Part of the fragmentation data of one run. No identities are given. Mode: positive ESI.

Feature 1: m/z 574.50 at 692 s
353.2512 (int. 20); 355.2629 (int. 100); 356.2628 (int. 29); 371.2573 (int. 17); 373.2711 (int. 24); 389.2657 (int. 17); 531.2940 (int. 17); 551.2141 (int. 13); 553.3148 (int. 29); 555.2517 (int. 27); 556.2569 (int. 12); 558.2382 (int. 15); 559.4773 (int. 14); 563.3483 (int. 11); 564.3586 (int. 21); 569.2385 (int. 14); 570.3066 (int. 21); 571.2958 (int. 26)

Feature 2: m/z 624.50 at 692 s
355.0721 (int. 42); 355.2630 (int. 20); 357.0620 (int. 15); 432.3097 (int. 15); 448.3081 (int. 20); 450.3185 (int. 15); 484.2837 (int. 19); 605.2858 (int. 25); 606.3291 (int. 15); 607.3284 (int. 31); 609.3640 (int. 100); 610.1845 (int. 47); 610.3707 (int. 38); 611.1865 (int. 42); 612.1877 (int. 18); 615.4428 (int. 18); 617.4786 (int. 18); 619.4930 (int. 25)

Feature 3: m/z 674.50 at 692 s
341.0186 (int. 45); 355.0757 (int. 33); 429.0895 (int. 41); 430.0916 (int. 32); 464.2830 (int. 51); 466.3094 (int. 33); 653.4104 (int. 37); 657.2349 (int. 44); 661.3411 (int. 45); 662.2921 (int. 100); 663.2861 (int. 67); 663.4057 (int. 37); 664.3052 (int. 65); 667.3221 (int. 93); 668.3352 (int. 39); 670.3842 (int. 40); 671.3386 (int. 43); 671.4009 (int. 48)

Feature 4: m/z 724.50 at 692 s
700.3187 (int. 32); 701.3640 (int. 87); 702.2848 (int. 56); 702.3898 (int. 44); 703.3555 (int. 36); 704.3814 (int. 42); 706.4037 (int. 55); 707.3497 (int. 52); 708.3942 (int. 71); 709.2724 (int. 28); 710.4153 (int. 28); 711.3595 (int. 100); 712.2824 (int. 26); 713.3118 (int. 28); 715.3410 (int. 46); 717.3739 (int. 54); 718.2622 (int. 32); 721.2212 (int. 40)

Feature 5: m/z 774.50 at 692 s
699.2913 (int. 46); 752.3201 (int. 68); 753.3659 (int. 42); 754.3648 (int. 44); 756.3519 (int. 35); 757.3660 (int. 98); 758.2321 (int. 71); 758.5608 (int. 55); 759.2326 (int. 100); 760.2088 (int. 91); 761.2301 (int. 44); 761.3787 (int. 38); 762.4258 (int. 38); 765.3580 (int. 35); 768.2009 (int. 33); 768.8821 (int. 53); 771.4086 (int. 42); 772.3005 (int. 40)

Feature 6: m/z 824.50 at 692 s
187.1440 (int. 12); 215.1379 (int. 17); 328.2252 (int. 23); 343.2101 (int. 100); 344.2114 (int. 17); 427.2898 (int. 15); 805.4231 (int. 9); 809.4550 (int. 9); 813.4117 (int. 12); 818.4800 (int. 8); 822.3585 (int. 8)

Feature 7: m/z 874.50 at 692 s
217.1185 (int. 100); 343.2091 (int. 90); 850.8398 (int. 54); 851.3982 (int. 56); 853.0209 (int. 86); 853.4374 (int. 49); 853.8254 (int. 52); 855.0997 (int. 63); 856.4319 (int. 66); 856.5343 (int. 58); 858.4045 (int. 66); 861.5620 (int. 54); 865.3674 (int. 56); 867.1898 (int. 63); 868.2495 (int. 81); 868.5356 (int. 55); 869.4414 (int. 81); 872.0970 (int. 50)

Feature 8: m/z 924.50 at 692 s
794.3308 (int. 54); 902.3887 (int. 69); 903.9420 (int. 46); 904.5596 (int. 48); 904.8239 (int. 49); 905.4774 (int. 72); 910.2559 (int. 44); 911.4197 (int. 72); 912.5237 (int. 61); 913.5632 (int. 42); 914.7086 (int. 58); 916.4053 (int. 58); 918.3928 (int. 51); 918.9039 (int. 100); 919.4365 (int. 68); 921.7576 (int. 51); 922.0483 (int. 61); 922.9026 (int. 46)

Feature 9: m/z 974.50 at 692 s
950.0654 (int. 51); 955.0322 (int. 54); 955.4095 (int. 60); 957.4787 (int. 71); 958.1572 (int. 67); 958.4837 (int. 54); 960.2098 (int. 52); 963.2211 (int. 87); 963.5158 (int. 65); 964.3504 (int. 52); 965.5043 (int. 65); 966.7303 (int. 50); 968.5750 (int. 57); 969.5009 (int. 92); 971.2443 (int. 48); 971.4188 (int. 48); 971.8245 (int. 63); 972.3737 (int. 100)

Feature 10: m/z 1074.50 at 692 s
343.2099 (int. 82); 1052.5461 (int. 58); 1056.2856 (int. 85); 1056.5366 (int. 98); 1056.7827 (int. 100); 1057.0381 (int. 91); 1057.2869 (int. 66); 1057.5321 (int. 89); 1057.7828 (int. 71); 1058.0334 (int. 62); 1058.2795 (int. 91); 1058.5400 (int. 71); 1058.7803 (int. 58); 1059.0420 (int. 61); 1062.0319 (int. 51); 1062.5360 (int. 52); 1065.7710 (int. 55); 1067.2743 (int. 52)

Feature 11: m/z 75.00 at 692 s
50.0156 (int. 5); 53.0036 (int. 16); 53.0393 (int. 6); 54.0013 (int. 3); 54.0401 (int. 1); 58.0675 (int. 5); 59.0500 (int. 100); 60.0487 (int. 4); 60.0812 (int. 3); 61.0399 (int. 17); 69.0462 (int. 15); 70.0658 (int. 11); 71.0705 (int. 2); 72.0812 (int. 12)

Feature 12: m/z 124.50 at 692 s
55.0556 (int. 8); 58.0662 (int. 49); 59.0508 (int. 24); 59.0740 (int. 11); 65.0390 (int. 13); 66.0450 (int. 7); 67.0569 (int. 8); 72.0834 (int. 9); 73.0666 (int. 18); 77.0393 (int. 7); 80.0265 (int. 10); 84.0838 (int. 6); 91.0554 (int. 10); 93.0335 (int. 8); 114.0940 (int. 7); 117.0735 (int. 7); 118.0877 (int. 100); 121.0306 (int. 11)

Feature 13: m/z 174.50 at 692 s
84.9594 (int. 37); 93.0665 (int. 37); 135.0445 (int. 42); 135.1025 (int. 30); 137.0962 (int. 26); 139.1160 (int. 27); 149.0256 (int. 100); 149.1185 (int. 28); 157.1027 (int. 32); 159.0739 (int. 32); 162.1150 (int. 53); 163.0402 (int. 47); 163.1253 (int. 35); 164.0421 (int. 27); 170.0976 (int. 50); 171.1070 (int. 24); 171.1494 (int. 31); 172.1094 (int. 28)

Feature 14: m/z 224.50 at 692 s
119.0858 (int. 17); 121.0996 (int. 17); 128.0626 (int. 21); 133.0999 (int. 21); 135.1212 (int. 18); 141.0026 (int. 23); 145.1067 (int. 33); 146.0969 (int. 25); 149.0257 (int. 100); 155.0913 (int. 18); 159.0689 (int. 28); 161.1367 (int. 24); 165.0567 (int. 22); 173.0947 (int. 25); 205.1630 (int. 65); 207.1676 (int. 19); 217.1062 (int. 28); 219.1816 (int. 31)

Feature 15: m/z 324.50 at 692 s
85.0277 (int. 25); 112.8936 (int. 14); 201.0526 (int. 18); 229.0984 (int. 17); 241.1406 (int. 10); 243.1561 (int. 19); 275.1015 (int. 10); 301.1512 (int. 9); 302.1401 (int. 24); 302.2329 (int. 100); 303.2360 (int. 16); 307.1281 (int. 12); 308.1268 (int. 12); 309.1342 (int. 14); 311.1812 (int. 10); 315.1524 (int. 12); 317.1144 (int. 10); 321.1243 (int. 9)

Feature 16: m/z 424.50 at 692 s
112.8943 (int. 45); 133.0873 (int. 30); 147.0658 (int. 34); 185.1183 (int. 59); 207.0327 (int. 54); 221.0846 (int. 71); 295.1029 (int. 75); 297.0889 (int. 30); 315.0771 (int. 49); 399.3401 (int. 29); 405.2241 (int. 100); 408.2096 (int. 36); 409.1892 (int. 92); 411.2091 (int. 43); 412.2243 (int. 37); 415.2453 (int. 33); 417.1743 (int. 30); 419.1936 (int. 31)

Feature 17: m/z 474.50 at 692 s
147.0667 (int. 32); 221.0863 (int. 41); 295.1050 (int. 29); 341.0165 (int. 100); 343.0236 (int. 29); 369.1216 (int. 35); 370.1275 (int. 33); 429.0844 (int. 55); 430.0889 (int. 31); 445.1149 (int. 75); 446.1192 (int. 39); 453.2067 (int. 52); 455.1524 (int. 37); 455.2922 (int. 28); 459.1707 (int. 34); 462.1496 (int. 29); 471.1334 (int. 74); 471.2264 (int. 33)

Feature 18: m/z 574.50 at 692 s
355.2614 (int. 100); 356.2628 (int. 33); 371.2592 (int. 36); 373.2699 (int. 22); 389.2689 (int. 27); 547.3243 (int. 21); 555.2520 (int. 66); 557.2530 (int. 22); 561.2700 (int. 23); 561.3970 (int. 22); 563.2994 (int. 21); 565.2324 (int. 21); 565.3626 (int. 25); 566.2932 (int. 31); 567.2924 (int. 36); 568.3175 (int. 23); 571.2513 (int. 29); 572.2977 (int. 36)

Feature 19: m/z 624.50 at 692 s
355.0733 (int. 41); 355.2655 (int. 15); 448.3088 (int. 16); 484.2845 (int. 14); 605.2776 (int. 37); 605.3341 (int. 23); 607.3383 (int. 38); 608.3394 (int. 16); 609.3663 (int. 100); 610.1866 (int. 52); 610.3644 (int. 31); 611.1805 (int. 34); 612.1831 (int. 29); 615.4337 (int. 19); 617.4645 (int. 22); 618.4658 (int. 15); 619.4869 (int. 28); 620.4899 (int. 15)

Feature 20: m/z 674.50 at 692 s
343.2093 (int. 35); 429.0854 (int. 39); 464.2860 (int. 80); 651.3251 (int. 51); 657.2404 (int. 38); 657.3472 (int. 49); 658.3601 (int. 35); 662.2823 (int. 67); 662.3216 (int. 35); 663.3013 (int. 48); 663.4134 (int. 35); 664.3036 (int. 100); 665.2731 (int. 37); 667.3276 (int. 78); 668.3630 (int. 48); 670.3566 (int. 40); 671.1943 (int. 39); 672.3495 (int. 35)

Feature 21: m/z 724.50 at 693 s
699.2750 (int. 76); 701.2346 (int. 56); 702.2635 (int. 65); 702.3507 (int. 45); 704.2094 (int. 47); 705.2896 (int. 45); 706.3921 (int. 88); 707.3536 (int. 88); 708.2999 (int. 54); 711.3610 (int. 70); 712.3139 (int. 50); 713.3483 (int. 72); 713.4530 (int. 45); 715.3282 (int. 66); 718.2767 (int. 100); 719.3886 (int. 71); 721.2258 (int. 57); 721.3676 (int. 52)

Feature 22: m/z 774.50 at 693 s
184.0686 (int. 49); 750.3479 (int. 46); 751.4237 (int. 46); 752.3120 (int. 53); 753.3655 (int. 55); 755.3923 (int. 77); 756.3643 (int. 51); 757.3193 (int. 37); 758.2123 (int. 97); 758.5679 (int. 77); 759.2135 (int. 100); 760.1979 (int. 46); 760.4454 (int. 46); 762.4484 (int. 55); 763.3712 (int. 53); 767.3719 (int. 37); 768.4279 (int. 65); 772.3440 (int. 37)

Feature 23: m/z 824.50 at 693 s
187.1439 (int. 12); 215.1388 (int. 21); 277.1153 (int. 7); 328.2229 (int. 22); 343.2090 (int. 100); 344.2097 (int. 19); 427.2919 (int. 20); 574.3538 (int. 8); 632.3177 (int. 7); 802.4890 (int. 10); 809.4458 (int. 8)

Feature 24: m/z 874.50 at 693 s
217.1173 (int. 48); 343.2109 (int. 97); 720.3947 (int. 41); 850.4877 (int. 45); 850.8378 (int. 37); 852.1713 (int. 38); 852.8220 (int. 45); 853.0068 (int. 43); 853.4183 (int. 100); 853.6337 (int. 48); 854.4152 (int. 51); 857.4190 (int. 51); 861.4264 (int. 73); 865.5242 (int. 45); 867.5468 (int. 42); 869.4375 (int. 41); 869.5203 (int. 48); 871.4468 (int. 38)

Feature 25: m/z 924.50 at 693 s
274.0930 (int. 33); 754.3264 (int. 36); 900.5740 (int. 54); 901.4811 (int. 32); 902.4662 (int. 54); 905.0505 (int. 63); 905.4323 (int. 43); 906.5519 (int. 61); 907.2814 (int. 43); 907.4738 (int. 54); 908.2737 (int. 65); 908.3992 (int. 36); 912.2605 (int. 58); 915.4944 (int. 36); 918.5764 (int. 40); 919.7269 (int. 33); 920.4850 (int. 35); 921.5123 (int. 100)

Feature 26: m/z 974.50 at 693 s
937.4712 (int. 41); 944.5207 (int. 45); 948.3819 (int. 48); 951.4789 (int. 66); 952.2313 (int. 40); 952.7923 (int. 45); 952.9173 (int. 38); 957.5301 (int. 39); 960.0971 (int. 50); 960.4673 (int. 60); 961.4591 (int. 54); 961.9377 (int. 42); 962.5510 (int. 48); 963.5023 (int. 100); 964.5873 (int. 45); 968.6046 (int. 44); 971.4143 (int. 47); 972.2438 (int. 45)

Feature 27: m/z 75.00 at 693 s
51.0188 (int. 5); 53.0005 (int. 16); 53.0382 (int. 18); 56.0474 (int. 5); 58.0258 (int. 2); 58.0645 (int. 8); 59.0482 (int. 100); 60.0475 (int. 13); 60.0800 (int. 3); 61.0301 (int. 12); 64.9746 (int. 1); 66.0388 (int. 4); 68.0507 (int. 2); 69.0422 (int. 19); 70.0643 (int. 7); 73.0629 (int. 2)

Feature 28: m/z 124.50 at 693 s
58.0658 (int. 87); 59.0499 (int. 45); 59.0740 (int. 25); 65.0410 (int. 21); 70.0667 (int. 24); 72.0821 (int. 13); 73.0663 (int. 17); 77.0377 (int. 12); 79.0549 (int. 17); 84.0456 (int. 11); 84.9625 (int. 12); 91.0554 (int. 10); 108.0795 (int. 27); 109.0738 (int. 22); 114.0923 (int. 12); 118.0878 (int. 100); 119.0902 (int. 11); 121.0332 (int. 24)

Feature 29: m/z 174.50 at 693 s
73.0651 (int. 35); 84.9615 (int. 36); 91.0543 (int. 31); 116.0669 (int. 40); 120.0807 (int. 37); 123.1175 (int. 29); 135.0454 (int. 31); 135.1117 (int. 40); 149.0241 (int. 100); 151.1107 (int. 32); 157.0927 (int. 35); 158.1567 (int. 28); 160.0791 (int. 29); 161.0967 (int. 28); 162.1142 (int. 71); 163.0387 (int. 34); 163.1231 (int. 29); 164.0510 (int. 30)

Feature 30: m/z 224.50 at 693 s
91.0514 (int. 34); 93.0683 (int. 25); 129.0693 (int. 22); 149.0230 (int. 83); 159.0649 (int. 34); 165.0559 (int. 22); 167.0699 (int. 30); 177.1236 (int. 23); 179.9912 (int. 30); 188.0730 (int. 23); 195.1022 (int. 24); 199.1262 (int. 29); 203.0623 (int. 30); 205.1570 (int. 100); 206.1619 (int. 23); 219.1782 (int. 27); 220.1807 (int. 41); 221.1763 (int. 26)

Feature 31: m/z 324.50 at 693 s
85.0276 (int. 25); 201.0543 (int. 13); 229.0999 (int. 19); 243.1596 (int. 19); 253.1095 (int. 9); 255.1175 (int. 10); 269.1282 (int. 12); 275.1083 (int. 16); 283.1120 (int. 14); 299.1384 (int. 14); 301.1368 (int. 13); 302.1450 (int. 20); 302.2311 (int. 100); 303.1462 (int. 10); 303.2410 (int. 29); 307.1275 (int. 21); 312.2168 (int. 11); 315.1353 (int. 17)

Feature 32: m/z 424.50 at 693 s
133.0883 (int. 30); 207.0340 (int. 57); 221.0868 (int. 34); 295.1049 (int. 49); 315.0883 (int. 40); 403.1659 (int. 27); 405.2221 (int. 100); 407.1299 (int. 25); 409.1920 (int. 45); 409.2814 (int. 25); 411.2204 (int. 39); 413.1371 (int. 25); 413.2679 (int. 35); 414.3038 (int. 30); 415.2398 (int. 22); 417.1791 (int. 29); 419.1909 (int. 22); 421.2298 (int. 27)

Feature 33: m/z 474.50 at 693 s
147.0645 (int. 39); 207.0317 (int. 38); 221.0856 (int. 51); 341.0187 (int. 100); 342.0164 (int. 37); 343.0158 (int. 35); 369.1182 (int. 43); 370.1193 (int. 36); 429.0877 (int. 92); 430.0917 (int. 31); 445.1199 (int. 96); 447.1103 (int. 50); 453.2088 (int. 51); 459.1747 (int. 39); 459.2775 (int. 40); 461.2396 (int. 34); 465.2252 (int. 39); 471.1333 (int. 60)

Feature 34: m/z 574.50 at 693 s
353.2463 (int. 33); 355.2654 (int. 100); 356.2707 (int. 30); 371.2583 (int. 21); 373.2753 (int. 21); 389.2727 (int. 27); 553.2545 (int. 28); 555.2607 (int. 85); 556.2775 (int. 31); 557.2543 (int. 26); 558.1626 (int. 21); 562.3393 (int. 35); 563.3389 (int. 23); 564.3483 (int. 35); 565.3396 (int. 20); 567.3019 (int. 40); 569.2892 (int. 34); 570.3199 (int. 32)

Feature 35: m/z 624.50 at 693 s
221.0842 (int. 16); 355.0692 (int. 47); 355.2625 (int. 19); 359.1924 (int. 18); 448.3142 (int. 23); 484.2743 (int. 30); 603.3633 (int. 16); 605.3013 (int. 54); 607.3461 (int. 27); 608.3728 (int. 26); 609.3654 (int. 100); 610.1783 (int. 84); 610.3633 (int. 44); 611.1884 (int. 42); 611.3521 (int. 21); 612.1890 (int. 28); 619.4844 (int. 28); 620.4954 (int. 16)

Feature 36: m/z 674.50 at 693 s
341.0186 (int. 31); 429.0871 (int. 44); 430.0842 (int. 31); 464.2771 (int. 60); 653.2241 (int. 35); 657.2247 (int. 35); 657.3499 (int. 43); 659.2234 (int. 37); 662.2969 (int. 60); 663.2972 (int. 50); 663.3966 (int. 47); 664.3079 (int. 58); 665.2990 (int. 41); 665.3715 (int. 31); 667.3366 (int. 100); 668.3326 (int. 58); 669.3382 (int. 42); 671.3180 (int. 35)

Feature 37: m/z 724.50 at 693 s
687.2049 (int. 38); 700.2750 (int. 42); 701.3650 (int. 45); 703.3372 (int. 73); 705.3044 (int. 38); 706.4195 (int. 76); 707.3483 (int. 94); 708.3661 (int. 59); 709.3516 (int. 84); 711.3568 (int. 100); 712.2302 (int. 53); 712.3569 (int. 97); 713.3406 (int. 81); 716.2231 (int. 45); 717.3137 (int. 42); 719.3850 (int. 39); 721.2131 (int. 62); 721.3426 (int. 42)

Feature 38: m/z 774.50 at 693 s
184.0737 (int. 33); 751.3594 (int. 39); 752.3176 (int. 52); 757.3640 (int. 100); 758.2326 (int. 61); 758.3846 (int. 78); 758.5677 (int. 36); 759.2028 (int. 59); 759.3457 (int. 41); 760.2280 (int. 56); 760.5645 (int. 66); 761.3436 (int. 39); 761.6008 (int. 39); 762.9030 (int. 33); 763.3906 (int. 53); 769.3783 (int. 51); 770.3810 (int. 35); 772.3304 (int. 33)

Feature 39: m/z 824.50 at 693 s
187.1441 (int. 14); 215.1387 (int. 20); 328.2263 (int. 20); 343.2115 (int. 100); 344.2123 (int. 17); 427.2930 (int. 17); 703.4054 (int. 7); 802.4545 (int. 10)

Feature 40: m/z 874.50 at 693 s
217.1182 (int. 53); 343.2114 (int. 89); 806.4094 (int. 62); 853.0175 (int. 63); 853.2333 (int. 100); 853.4425 (int. 78); 853.6332 (int. 79); 854.0163 (int. 47); 854.4315 (int. 45); 854.8320 (int. 57); 856.6129 (int. 45); 857.4429 (int. 43); 858.6249 (int. 45); 859.4318 (int. 52); 860.4334 (int. 57); 861.2422 (int. 47); 861.4258 (int. 64); 872.7838 (int. 44)

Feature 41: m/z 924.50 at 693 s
901.5525 (int. 75); 906.5175 (int. 49); 907.4138 (int. 63); 908.4818 (int. 44); 909.4979 (int. 63); 911.4515 (int. 46); 912.2880 (int. 58); 912.5421 (int. 63); 913.2140 (int. 51); 913.3321 (int. 46); 914.4604 (int. 48); 915.4307 (int. 100); 916.5882 (int. 63); 919.3793 (int. 44); 920.3088 (int. 46); 921.4113 (int. 44); 921.5771 (int. 80); 922.2063 (int. 63)

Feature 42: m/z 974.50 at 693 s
949.3571 (int. 76); 953.3713 (int. 76); 954.0031 (int. 64); 956.3761 (int. 76); 957.0643 (int. 61); 957.3737 (int. 97); 957.6357 (int. 88); 957.9429 (int. 82); 959.4077 (int. 71); 960.9237 (int. 58); 961.0096 (int. 100); 961.4927 (int. 76); 962.1968 (int. 88); 963.2204 (int. 86); 965.4537 (int. 59); 971.3607 (int. 80); 971.6216 (int. 94); 971.7921 (int. 59)

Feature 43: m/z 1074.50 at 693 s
343.2104 (int. 62); 1056.0305 (int. 41); 1056.2881 (int. 73); 1056.5446 (int. 84); 1056.7941 (int. 100); 1057.0498 (int. 82); 1057.2985 (int. 92); 1057.5509 (int. 100); 1057.7980 (int. 75); 1058.0455 (int. 52); 1058.2858 (int. 45); 1058.5475 (int. 42); 1062.5375 (int. 41); 1065.7781 (int. 40); 1066.0251 (int. 44); 1066.2719 (int. 54); 1066.5277 (int. 53); 1066.7831 (int. 48)

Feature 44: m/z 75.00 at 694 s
51.0226 (int. 2); 53.0012 (int. 5); 53.0357 (int. 3); 55.0161 (int. 3); 55.0517 (int. 7); 58.0355 (int. 3); 58.8656 (int. 10); 59.0484 (int. 100); 60.0438 (int. 12); 60.0781 (int. 9); 61.0349 (int. 22); 63.0236 (int. 2); 65.0368 (int. 2); 69.0438 (int. 17); 70.0642 (int. 7); 72.0769 (int. 3)

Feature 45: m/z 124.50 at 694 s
55.0539 (int. 10); 58.0650 (int. 69); 59.0490 (int. 42); 59.0726 (int. 25); 65.0387 (int. 17); 70.0648 (int. 18); 72.0807 (int. 19); 73.0632 (int. 27); 77.0384 (int. 16); 79.0524 (int. 13); 91.0531 (int. 24); 102.0496 (int. 12); 108.0779 (int. 13); 114.0942 (int. 13); 117.0609 (int. 11); 118.0868 (int. 100); 121.0301 (int. 16); 122.0895 (int. 13)

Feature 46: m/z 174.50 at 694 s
84.9572 (int. 45); 91.0537 (int. 30); 107.0831 (int. 35); 118.0666 (int. 28); 120.0804 (int. 28); 130.0792 (int. 31); 132.0813 (int. 45); 133.0613 (int. 29); 135.0435 (int. 48); 136.0291 (int. 41); 149.0245 (int. 100); 152.0596 (int. 33); 153.0958 (int. 28); 156.0949 (int. 32); 158.1548 (int. 28); 162.1117 (int. 37); 163.0388 (int. 82); 170.1016 (int. 31)

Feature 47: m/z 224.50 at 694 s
73.0644 (int. 26); 121.0990 (int. 25); 145.0983 (int. 27); 149.0219 (int. 100); 158.0248 (int. 25); 159.0647 (int. 70); 165.0612 (int. 45); 167.0690 (int. 43); 179.9972 (int. 26); 191.1094 (int. 30); 195.1014 (int. 30); 205.1588 (int. 76); 207.1553 (int. 37); 214.0910 (int. 25); 217.1066 (int. 43); 219.1735 (int. 58); 220.1816 (int. 66); 221.1519 (int. 30)

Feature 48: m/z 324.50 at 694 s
85.0287 (int. 25); 112.8968 (int. 11); 201.0568 (int. 13); 229.0982 (int. 16); 243.1580 (int. 14); 255.1149 (int. 21); 275.1024 (int. 17); 283.1070 (int. 16); 299.1403 (int. 14); 301.1422 (int. 12); 302.1385 (int. 24); 302.2331 (int. 100); 303.1572 (int. 16); 303.2376 (int. 16); 307.1310 (int. 23); 315.1320 (int. 31); 316.1440 (int. 13); 321.1320 (int. 14)

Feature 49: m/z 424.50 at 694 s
147.0630 (int. 52); 207.0334 (int. 50); 221.0861 (int. 74); 283.0606 (int. 43); 295.1019 (int. 52); 315.0868 (int. 44); 341.0092 (int. 35); 385.1569 (int. 34); 405.2192 (int. 100); 409.1811 (int. 88); 411.1851 (int. 50); 411.2578 (int. 52); 413.1529 (int. 32); 413.2285 (int. 41); 413.2828 (int. 49); 414.2966 (int. 70); 415.1583 (int. 36); 415.2550 (int. 59)

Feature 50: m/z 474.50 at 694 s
147.0657 (int. 31); 221.0836 (int. 39); 289.1791 (int. 29); 341.0166 (int. 100); 343.0138 (int. 26); 369.1199 (int. 33); 429.0807 (int. 55); 431.0847 (int. 29); 445.1191 (int. 84); 446.1255 (int. 35); 447.1139 (int. 32); 455.1598 (int. 34); 459.1750 (int. 37); 460.1696 (int. 27); 463.2655 (int. 40); 465.1924 (int. 36); 471.1308 (int. 42); 472.2943 (int. 26)

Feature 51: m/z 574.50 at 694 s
353.2445 (int. 28); 355.2651 (int. 100); 356.2607 (int. 22); 373.2777 (int. 30); 553.2798 (int. 26); 555.2557 (int. 81); 559.4749 (int. 39); 561.3934 (int. 29); 561.4922 (int. 26); 562.3229 (int. 23); 563.4307 (int. 30); 564.2974 (int. 26); 564.3795 (int. 21); 566.2852 (int. 21); 567.3013 (int. 46); 569.3040 (int. 38); 570.3168 (int. 31); 571.2569 (int. 34)

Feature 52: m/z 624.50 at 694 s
355.0706 (int. 67); 355.2657 (int. 24); 356.0738 (int. 28); 373.2736 (int. 25); 432.3068 (int. 25); 605.3206 (int. 38); 606.3273 (int. 25); 607.3029 (int. 26); 608.3519 (int. 27); 609.3630 (int. 100); 610.1799 (int. 91); 610.3703 (int. 45); 611.1810 (int. 77); 612.1752 (int. 62); 613.1826 (int. 25); 615.4302 (int. 30); 617.4678 (int. 25); 619.4871 (int. 39)

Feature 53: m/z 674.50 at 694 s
429.0898 (int. 27); 464.2863 (int. 38); 486.2547 (int. 33); 498.3123 (int. 27); 651.3443 (int. 33); 652.4247 (int. 24); 657.2390 (int. 49); 658.2418 (int. 36); 661.2542 (int. 37); 662.2961 (int. 100); 663.2816 (int. 50); 664.3032 (int. 50); 665.2471 (int. 28); 665.3051 (int. 27); 667.3245 (int. 73); 668.3620 (int. 22); 669.3347 (int. 22); 671.3604 (int. 25)

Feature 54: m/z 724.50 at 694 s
701.3718 (int. 86); 702.3738 (int. 56); 703.3171 (int. 65); 706.4052 (int. 76); 707.3398 (int. 93); 708.2719 (int. 73); 708.3879 (int. 54); 709.3703 (int. 58); 710.4028 (int. 65); 711.3465 (int. 100); 712.3083 (int. 88); 713.3492 (int. 78); 715.3522 (int. 55); 717.3792 (int. 55); 718.2582 (int. 54); 718.3917 (int. 57); 721.2128 (int. 95); 722.2139 (int. 73)

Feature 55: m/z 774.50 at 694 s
751.3164 (int. 26); 751.4329 (int. 21); 752.3190 (int. 43); 755.3887 (int. 43); 757.3587 (int. 46); 758.2106 (int. 100); 758.5629 (int. 61); 759.2134 (int. 52); 759.3365 (int. 28); 760.2165 (int. 86); 761.2216 (int. 26); 761.3652 (int. 21); 766.2729 (int. 31); 766.3003 (int. 25); 768.3658 (int. 31); 768.4764 (int. 26); 770.5007 (int. 18); 772.4070 (int. 22)

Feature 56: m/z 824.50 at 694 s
187.1435 (int. 11); 215.1380 (int. 23); 245.1327 (int. 7); 328.2253 (int. 22); 343.2090 (int. 100); 344.2108 (int. 27); 427.2873 (int. 13); 632.2984 (int. 7); 703.4003 (int. 9); 802.4739 (int. 13); 809.3628 (int. 6)

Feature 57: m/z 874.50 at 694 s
217.1198 (int. 66); 343.2128 (int. 100); 850.8222 (int. 66); 851.4290 (int. 49); 853.0300 (int. 55); 853.4192 (int. 100); 853.6320 (int. 59); 854.0314 (int. 84); 854.4290 (int. 74); 860.6613 (int. 55); 861.2283 (int. 68); 861.4425 (int. 59); 862.4669 (int. 47); 865.5436 (int. 47); 866.4053 (int. 65); 868.9741 (int. 43); 869.4832 (int. 43); 872.4442 (int. 43)

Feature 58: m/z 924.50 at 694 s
812.3094 (int. 70); 902.5602 (int. 97); 904.0633 (int. 63); 904.4424 (int. 71); 905.4809 (int. 69); 906.2443 (int. 55); 907.4290 (int. 92); 910.5016 (int. 73); 913.4200 (int. 53); 914.7764 (int. 100); 915.9404 (int. 63); 916.5452 (int. 63); 919.4196 (int. 50); 919.5503 (int. 58); 920.8040 (int. 58); 921.4542 (int. 58); 922.5443 (int. 53); 922.6412 (int. 48)

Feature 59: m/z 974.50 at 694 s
936.5616 (int. 67); 950.4479 (int. 55); 950.5760 (int. 57); 951.6046 (int. 68); 953.5092 (int. 57); 954.5810 (int. 52); 957.2375 (int. 58); 957.5211 (int. 97); 959.4597 (int. 71); 960.5967 (int. 73); 962.7917 (int. 58); 963.2347 (int. 100); 963.3974 (int. 84); 963.5173 (int. 100); 965.4005 (int. 84); 966.2922 (int. 61); 966.4387 (int. 68); 969.4019 (int. 74)

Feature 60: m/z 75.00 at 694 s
51.0210 (int. 3); 52.0296 (int. 2); 53.0013 (int. 27); 53.0364 (int. 3); 55.0487 (int. 4); 57.0334 (int. 2); 59.0482 (int. 100); 60.0505 (int. 9); 61.0245 (int. 4); 61.0393 (int. 21); 65.0373 (int. 2); 69.0442 (int. 9); 70.0636 (int. 5); 71.9506 (int. 1); 72.0453 (int. 2); 72.0788 (int. 4); 73.0639 (int. 14)

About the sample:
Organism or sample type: Homo sapiens
Mass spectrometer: TripleTOF 5600+
Sample: material: serum; method: SWATH positive mode; clinical group: NASH without carcinoma
Dataset: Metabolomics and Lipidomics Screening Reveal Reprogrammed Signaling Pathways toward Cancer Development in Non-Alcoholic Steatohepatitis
